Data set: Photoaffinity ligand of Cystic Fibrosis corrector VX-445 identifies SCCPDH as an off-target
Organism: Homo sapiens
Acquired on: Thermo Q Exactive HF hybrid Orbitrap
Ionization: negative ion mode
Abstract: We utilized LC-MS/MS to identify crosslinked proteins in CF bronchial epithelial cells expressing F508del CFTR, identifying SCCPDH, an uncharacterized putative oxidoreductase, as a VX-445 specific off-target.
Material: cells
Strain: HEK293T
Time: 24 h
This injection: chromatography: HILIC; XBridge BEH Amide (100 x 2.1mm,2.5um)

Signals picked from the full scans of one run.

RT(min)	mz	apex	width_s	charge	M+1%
16.95	91.030	3.5e4	21	-	-
16.96	106.041	8.1e4	8	-	-
16.97	174.956	2.3e5	5	-	-
16.97	116.928	5.6e4	6	-	-
16.98	96.970	2.7e5	3	-	-
16.99	107.025	5.8e4	1	-	-
16.99	112.985	2.3e5	3	-	-
17.01	89.024	2.3e5	3	-	-
17.01	78.959	9.9e4	7	-	-
17.04	132.867	1.2e5	4	-	-
17.04	191.019	8.7e4	9	-	-
17.05	174.956	2.3e5	2	-	-
17.05	116.928	5.8e4	9	-	-
17.05	96.970	2.7e5	3	-	-
17.05	107.025	6.0e4	5	-	-
17.05	104.025	4.8e4	8	-	-
17.06	112.985	2.3e5	3	-	-
17.06	134.047	6.9e4	9	-	-
17.07	121.040	3.8e4	10	1	9
17.08	146.965	6.7e4	3	-	-
17.08	190.928	6.6e4	2	-	-
17.08	91.030	3.6e4	4	-	-
17.09	89.024	2.3e5	4	-	-
17.10	191.019	8.7e4	4	-	-
17.12	132.867	1.1e5	3	-	-
17.12	104.025	4.9e4	6	-	-
17.13	112.985	2.3e5	6	-	-
17.13	90.010	1.0e5	9	-	-
17.13	109.040	7.6e4	10	-	-
17.13	83.025	4.8e4	50	-	-
17.13	121.040	4.4e4	6	1	7
17.13	91.030	4.2e4	4	-	-
17.13	116.025	3.7e4	58	1	9
17.13	107.036	3.5e4	1	-	-
17.13	130.040	3.5e4	35	-	-
17.13	93.009	3.4e4	340	-	-
17.13	122.035	3.4e4	304	-	-
17.13	92.025	2.8e4	410	-	-
17.13	134.035	2.7e4	8	-	-
17.13	136.051	2.6e4	505	-	-
17.13	120.056	2.5e4	1	-	-
17.16	89.024	2.3e5	1	-	-
17.16	95.025	3.8e4	2	-	-
17.17	191.019	8.6e4	7	-	-
17.17	146.938	4.5e4	3	-	-
17.17	107.025	5.7e4	1	-	-
17.18	109.040	4.5e4	2	-	-
17.19	96.969	2.7e5	2	-	-
17.19	89.024	2.3e5	2	-	-
17.19	190.928	6.8e4	10	-	-
17.19	158.978	3.0e4	366	-	-
17.21	96.970	2.5e5	1	-	-
17.21	109.040	4.6e4	2	-	-
17.22	146.965	7.5e4	6	-	-
17.23	134.047	7.3e4	3	-	-
17.23	116.928	5.5e4	1	-	-
17.24	91.030	3.4e4	7	-	-
17.24	78.959	9.6e4	5	-	-
17.24	83.025	2.9e4	4	-	-
17.24	89.024	2.3e5	9	-	-
17.24	207.931	2.6e4	316	-	-
17.27	190.928	6.9e4	3	-	-
17.28	191.019	8.4e4	8	-	-
17.28	132.867	1.1e5	1	-	-
17.28	106.041	9.0e4	7	-	-
17.28	116.928	5.7e4	3	-	-
17.29	112.985	2.4e5	9	-	-
17.29	146.965	7.5e4	4	-	-
17.29	109.040	5.1e4	9	-	-
17.29	121.040	3.7e4	16	-	-
17.30	107.025	6.3e4	8	-	-
17.30	106.041	6.4e4	1	-	-
17.31	91.030	3.5e4	7	-	-
17.32	96.970	2.7e5	3	-	-
17.32	78.959	9.6e4	6	-	-
17.32	95.025	3.9e4	12	-	-
17.32	132.867	1.2e5	6	-	-
17.32	134.047	6.9e4	10	-	-
17.32	90.010	6.2e4	9	-	-
17.33	146.965	7.2e4	4	-	-
17.33	106.041	7.9e4	6	-	-
17.34	107.025	5.7e4	1	-	-
17.35	190.928	6.8e4	6	-	-
17.36	104.025	4.9e4	17	-	-
17.36	107.025	6.0e4	2	-	-
17.37	89.024	2.3e5	2	-	-
17.39	89.024	2.2e5	2	-	-
17.41	89.024	2.3e5	4	-	-
17.42	132.867	1.2e5	5	-	-
17.42	90.010	6.4e4	4	1	7
17.42	107.025	6.2e4	4	-	-
17.42	95.025	4.1e4	9	-	-
17.42	91.030	3.7e4	7	-	-
17.43	106.041	8.4e4	3	-	-
17.45	190.928	6.4e4	2	-	-
17.45	174.956	2.2e5	14	-	-
17.45	78.959	9.4e4	2	-	-
17.45	121.040	4.0e4	60	-	-
17.46	134.047	6.4e4	7	-	-
17.47	116.928	5.0e4	2	-	-
17.48	78.959	9.6e4	3	-	-
17.48	190.928	6.2e4	2	-	-
17.49	132.867	1.3e5	2	-	-
17.50	107.025	6.1e4	8	-	-
17.51	89.024	2.4e5	10	-	-
17.52	116.928	4.8e4	3	-	-
17.53	146.965	7.7e4	11	-	-
17.53	104.025	4.8e4	2	-	-
17.54	106.041	1.1e5	6	-	-
17.54	112.985	2.4e5	13	-	-
17.55	109.040	4.9e4	19	-	-
17.56	78.959	9.2e4	2	-	-
17.56	190.928	6.4e4	2	-	-
17.56	91.030	3.6e4	5	-	-
17.57	146.938	4.6e4	25	-	-
17.58	134.047	6.6e4	21	-	-
17.58	116.928	4.9e4	3	-	-
17.58	91.030	3.6e4	1	-	-
17.60	190.928	6.5e4	2	-	-
17.60	107.024	5.5e4	1	-	-
17.61	96.970	2.6e5	17	-	-
17.61	174.956	2.2e5	6	-	-
17.61	106.041	1.0e5	7	-	-
17.61	191.019	7.3e4	13	-	-
17.61	132.867	1.2e5	8	-	-
17.61	78.959	9.5e4	7	-	-
17.62	107.025	6.2e4	4	-	-
17.65	107.025	6.2e4	7	-	-
17.65	136.862	3.7e4	555	-	-
17.65	190.928	6.3e4	7	-	-
17.65	104.025	4.9e4	13	-	-
17.69	132.867	1.2e5	4	-	-
17.69	116.928	5.4e4	13	-	-
17.70	106.041	9.1e4	17	1	6
17.70	132.867	1.1e5	1	-	-
17.70	90.010	6.1e4	14	-	-
17.72	132.867	1.1e5	1	-	-
17.73	112.985	2.3e5	3	-	-
17.73	78.959	8.7e4	1	-	-
17.73	146.938	4.3e4	12	-	-
17.75	132.867	1.2e5	2	-	-
17.75	190.928	6.4e4	5	-	-
17.75	96.970	2.5e5	3	-	-
17.75	78.959	9.2e4	3	-	-
17.75	146.965	8.0e4	6	-	-
17.77	174.956	2.1e5	13	-	-
17.77	96.970	2.5e5	3	-	-
17.78	90.010	6.3e4	3	-	-
17.78	104.025	5.0e4	2	-	-
17.79	116.928	5.3e4	7	-	-
17.79	132.867	1.2e5	3	-	-
17.82	78.959	9.4e4	3	-	-
17.82	96.970	2.5e5	2	-	-
17.82	112.985	2.4e5	10	-	-
17.82	90.010	6.0e4	3	-	-
17.83	132.867	1.2e5	6	-	-
17.83	190.928	6.2e4	3	-	-
17.83	109.040	4.7e4	5	-	-
17.83	146.965	7.6e4	4	-	-
17.84	107.025	6.1e4	3	-	-
17.85	132.867	1.2e5	2	-	-
17.86	107.025	6.2e4	3	-	-
17.87	96.970	2.5e5	5	-	-
17.88	134.047	6.4e4	3	-	-
17.88	90.010	6.4e4	4	-	-
17.90	116.928	5.2e4	2	-	-
17.90	107.025	6.0e4	4	-	-
17.92	174.956	2.0e5	2	-	-
17.92	132.867	1.1e5	2	-	-
17.92	190.928	6.1e4	8	-	-
17.93	90.010	5.6e4	2	-	-
17.93	146.938	4.4e4	4	-	-
17.93	89.025	2.2e5	4	-	-
17.93	191.019	6.9e4	101	-	-
17.95	96.970	2.5e5	4	-	-
17.97	78.959	8.5e4	3	-	-
17.97	106.041	7.5e4	6	-	-
17.97	112.985	2.4e5	3	-	-
17.98	132.867	1.2e5	3	-	-
17.98	109.040	5.1e4	21	-	-
18.01	146.965	8.2e4	9	-	-
18.01	96.970	2.5e5	8	-	-
18.01	89.024	2.3e5	15	-	-
18.01	78.959	8.9e4	2	-	-
18.01	107.025	6.6e4	3	-	-
18.01	132.867	1.2e5	7	-	-
18.01	134.047	6.5e4	8	-	-
18.01	95.025	4.2e4	56	-	-
18.02	112.985	2.4e5	3	-	-
18.02	94.005	2.7e4	328	-	-
18.04	112.985	2.5e5	6	-	-
18.04	78.959	9.1e4	4	-	-
18.05	116.928	5.2e4	11	-	-
18.05	146.938	4.2e4	17	-	-
18.05	106.041	8.2e4	7	1	4
18.06	146.965	8.0e4	4	-	-
18.06	190.928	6.4e4	7	-	-
18.08	90.010	6.0e4	2	1	6
18.10	112.985	2.5e5	3	-	-
18.10	78.959	8.6e4	3	-	-
18.10	104.025	4.9e4	10	-	-
18.11	146.965	7.7e4	1	-	-
18.12	116.928	5.1e4	3	-	-
18.13	106.041	8.0e4	12	-	-
18.13	134.047	6.9e4	9	-	-
18.13	107.025	6.3e4	20	-	-
18.13	134.864	6.9e4	408	-	-
18.14	190.928	6.3e4	5	-	-
18.16	78.959	8.6e4	4	-	-
18.20	174.956	1.9e5	10	-	-
18.22	96.970	2.4e5	3	-	-
18.22	84.009	2.8e4	356	-	-
18.22	89.025	2.2e5	2	-	-
18.22	109.040	4.8e4	8	-	-
18.23	78.959	8.8e4	7	-	-
18.23	190.928	6.4e4	3	-	-
18.23	91.030	3.7e4	43	-	-
18.25	132.867	1.2e5	4	-	-
18.25	90.010	6.5e4	15	-	-
18.25	104.025	4.5e4	4	-	-
18.26	96.970	2.4e5	6	-	-
18.26	146.965	8.3e4	9	-	-
18.27	78.959	9.2e4	3	-	-
18.31	132.867	1.1e5	1	-	-
18.32	78.959	8.6e4	1	-	-
18.33	134.047	6.4e4	11	-	-
18.33	107.025	6.0e4	3	-	-
18.34	146.965	8.3e4	8	-	-
18.34	190.928	6.7e4	27	-	-
18.35	132.867	1.1e5	3	-	-
18.36	106.041	1.2e5	2	-	-
18.36	90.010	6.3e4	2	-	-
18.37	78.959	8.4e4	4	-	-
18.37	116.928	5.8e4	20	-	-
18.38	89.024	2.2e5	3	-	-
18.39	91.030	3.6e4	12	-	-
18.40	112.985	2.5e5	19	-	-
18.40	132.867	1.2e5	2	-	-
18.40	106.041	6.0e4	2	-	-
18.41	96.970	2.5e5	10	-	-
18.41	78.959	8.5e4	3	-	-
18.41	104.025	4.8e4	9	-	-
18.42	116.025	3.1e4	365	-	-
18.44	146.965	8.7e4	4	-	-
18.46	132.867	1.2e5	5	-	-
18.49	132.867	1.2e5	2	-	-
18.49	109.040	5.0e4	9	-	-
18.50	146.965	8.0e4	1	-	-
18.52	89.024	2.2e5	5	-	-
18.53	146.965	8.7e4	2	-	-
18.53	96.970	2.3e5	6	-	-
18.53	90.010	6.3e4	11	-	-
18.54	116.928	5.3e4	12	-	-
18.55	104.025	4.6e4	2	-	-
18.55	132.867	1.1e5	1	-	-
18.56	146.965	8.4e4	2	-	-
18.56	107.025	6.2e4	2	-	-
18.56	91.030	3.5e4	4	-	-
18.57	132.867	1.1e5	3	-	-
18.57	89.025	2.1e5	4	-	-
18.57	107.025	6.1e4	2	-	-
18.58	112.985	2.5e5	8	-	-
18.58	146.965	8.7e4	6	-	-
18.59	90.010	6.4e4	2	1	5
18.61	90.010	6.1e4	3	-	-
18.62	104.025	4.8e4	4	-	-
18.63	109.040	4.7e4	40	-	-
18.64	132.867	1.2e5	2	-	-
18.64	134.047	6.6e4	41	1	8
18.64	89.024	2.1e5	2	-	-
18.64	106.041	8.9e4	8	1	5
18.65	174.956	1.8e5	2	-	-
18.65	91.030	3.3e4	6	-	-
18.66	90.010	6.1e4	2	-	-
18.67	89.024	2.3e5	5	-	-
18.68	132.867	1.1e5	2	-	-
18.68	146.965	8.6e4	6	-	-
18.69	107.025	5.8e4	2	-	-
18.69	95.025	4.1e4	2	-	-
18.69	91.030	3.5e4	7	-	-
18.69	92.996	2.7e4	71	-	-
18.70	132.867	1.2e5	3	-	-
18.70	104.025	4.9e4	13	-	-
18.70	174.956	1.7e5	4	-	-
18.70	78.959	8.8e4	6	-	-
18.76	107.025	5.9e4	2	-	-
18.77	132.867	1.2e5	3	-	-
18.77	190.928	6.1e4	7	-	-
18.77	146.965	8.4e4	1	-	-
18.78	89.024	2.3e5	5	-	-
18.79	121.040	3.9e4	335	-	-
18.80	132.867	1.2e5	6	-	-
18.80	90.010	6.4e4	9	-	-
18.80	107.025	6.2e4	2	-	-
18.80	112.985	2.6e5	6	-	-
18.82	174.956	1.7e5	46	-	-
18.82	146.965	8.6e4	7	-	-
18.82	146.938	4.2e4	253	-	-
18.84	164.957	3.7e4	227	-	-
18.85	95.025	4.3e4	11	-	-
18.86	91.030	3.6e4	10	-	-
18.87	78.959	8.5e4	2	-	-
18.87	89.025	2.2e5	5	-	-
18.87	90.010	6.0e4	2	1	5
18.89	116.928	5.8e4	13	-	-
18.91	190.928	5.8e4	5	-	-
18.91	104.025	4.2e4	1	-	-
18.91	160.842	3.5e4	178	-	-
18.93	89.024	2.2e5	8	-	-
18.93	132.867	1.1e5	5	-	-
18.93	146.965	8.4e4	3	-	-
18.94	90.010	5.6e4	1	-	-
18.94	107.025	6.0e4	2	-	-
18.97	91.030	3.7e4	14	-	-
18.97	106.041	4.9e4	2	-	-
18.97	146.965	8.9e4	2	-	-
18.97	107.025	5.9e4	1	-	-
18.98	78.959	8.7e4	10	-	-
18.99	132.867	1.0e5	2	-	-
19.00	146.965	8.3e4	2	-	-
19.00	116.928	5.5e4	8	-	-
19.02	132.867	1.1e5	3	-	-
19.03	146.965	8.6e4	1	-	-
19.03	107.025	5.8e4	8	-	-
19.05	132.867	1.1e5	2	-	-
19.05	146.965	8.6e4	2	-	-
19.08	146.965	8.1e4	2	-	-
19.10	96.970	2.2e5	6	-	-
19.11	106.041	7.5e4	17	-	-
19.12	146.965	8.6e4	3	-	-
19.13	112.985	2.6e5	8	-	-
19.13	95.025	4.0e4	18	-	-
19.15	116.928	5.7e4	8	-	-
19.16	146.965	8.7e4	2	-	-
19.16	90.010	6.0e4	10	-	-
19.16	89.024	2.2e5	9	-	-
19.17	190.928	6.0e4	14	-	-
19.19	96.970	2.2e5	4	-	-
19.19	146.965	8.5e4	3	-	-
19.20	107.025	6.3e4	9	-	-
19.20	91.030	3.4e4	7	-	-
19.20	78.959	7.9e4	7	-	-
19.22	116.928	5.7e4	13	-	-
19.25	112.985	2.6e5	5	-	-
19.26	90.010	6.4e4	17	-	-
19.26	146.965	8.6e4	2	-	-
19.26	190.928	5.7e4	6	-	-
19.28	89.024	2.2e5	10	-	-
19.28	96.970	2.2e5	7	-	-
19.29	78.959	8.0e4	5	-	-
19.34	190.928	5.7e4	30	-	-
19.36	146.965	8.7e4	5	-	-
19.37	112.985	2.6e5	8	-	-
19.37	109.040	4.6e4	11	-	-
19.39	134.047	6.0e4	5	1	7
19.42	132.867	1.1e5	2	-	-
19.42	89.024	2.1e5	5	-	-
19.42	134.047	6.0e4	4	-	-
19.43	107.025	6.0e4	11	-	-
19.44	146.965	9.1e4	7	-	-
19.44	132.867	1.1e5	7	-	-
19.48	89.024	2.3e5	3	-	-
19.48	104.025	5.3e4	52	-	-
19.48	146.965	8.3e4	1	-	-
19.48	116.928	5.9e4	11	-	-
19.50	107.025	5.7e4	4	-	-
19.50	91.030	3.4e4	15	-	-
19.52	96.970	2.1e5	5	-	-
19.52	78.959	7.8e4	8	-	-
19.52	134.047	6.5e4	35	-	-
19.55	174.956	1.6e5	17	-	-
19.56	112.985	2.6e5	13	-	-
19.56	106.041	7.6e4	3	1	5
19.57	146.965	8.8e4	5	-	-
19.60	146.965	8.3e4	3	-	-
19.61	109.040	4.7e4	40	-	-
19.62	89.024	2.2e5	7	-	-
19.63	78.959	7.6e4	5	-	-
19.64	96.970	2.2e5	12	-	-
19.68	90.010	6.2e4	27	-	-
19.69	132.867	1.1e5	2	-	-
19.71	132.867	1.1e5	4	-	-
19.71	146.965	8.9e4	16	-	-
19.72	112.985	2.6e5	2	-	-
19.73	78.959	7.8e4	5	-	-
19.74	95.025	3.9e4	41	-	-
19.77	96.970	2.1e5	4	-	-
19.78	112.985	2.6e5	4	-	-
19.78	91.030	3.4e4	4	-	-
19.78	132.867	1.1e5	2	-	-
19.81	89.024	2.2e5	15	-	-
19.86	107.025	6.4e4	14	-	-
19.90	116.928	5.8e4	9	-	-
19.91	190.928	5.6e4	7	-	-
19.92	96.970	2.1e5	18	-	-
19.92	146.965	8.9e4	2	-	-
19.92	112.985	2.6e5	10	-	-
19.92	90.010	5.7e4	3	-	-
19.93	174.956	1.5e5	1	-	-
19.93	78.959	7.7e4	12	-	-
